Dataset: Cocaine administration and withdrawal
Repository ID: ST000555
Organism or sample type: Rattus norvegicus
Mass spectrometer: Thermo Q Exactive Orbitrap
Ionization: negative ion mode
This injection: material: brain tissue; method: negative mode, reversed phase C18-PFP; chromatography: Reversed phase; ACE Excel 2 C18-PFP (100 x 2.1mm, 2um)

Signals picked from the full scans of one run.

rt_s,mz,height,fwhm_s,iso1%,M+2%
75,925.2,2.2e4,12,36,-
75,359.1,1.7e4,3,40,-
75,248.1,9.8e3,2,21,-
75,995.8,7.4e3,3,61,-
75,306.2,6.3e3,2,24,-
75,167.2,5.8e3,3,-,-
75,287.2,5.4e3,3,-,-
75,203.1,9.0e3,2,-,-
75,166.1,5.1e3,13,-,-
76,180.0,8.2e3,4,-,-
76,405.1,7.9e3,3,29,-
77,747.0,5.8e3,7,48,-
78,494.2,2.9e4,4,-,-
78,358.1,1.9e4,3,-,-
78,544.2,1.5e4,2,20,6
78,929.0,8.4e3,5,22,-
78,434.3,5.5e3,3,-,-
78,329.1,8.2e3,4,-,-
78,299.2,5.7e3,2,-,-
78,191.0,5.5e3,3,-,-
79,206.1,1.2e4,2,20,-
79,494.8,1.0e4,2,-,-
79,466.0,8.5e3,2,30,-
79,277.1,6.2e3,2,-,-
79,484.9,1.1e4,2,19,-
79,109.0,6.0e3,2,-,-
80,993.2,6.9e3,4,-,-
80,461.3,1.3e4,2,30,-
80,210.1,6.1e3,2,-,-
80,575.3,2.0e4,2,-,-
80,335.1,1.5e4,2,-,-
80,230.1,9.8e3,2,15,-
80,396.2,8.9e3,1,-,-
80,181.0,7.4e3,2,-,-
80,250.1,5.2e3,3,-,-
81,149.0,2.1e4,2,-,-
81,336.3,6.3e3,2,-,-
81,337.1,1.8e4,2,15,-
81,342.2,6.5e3,2,-,-
81,280.2,5.3e3,2,-,-
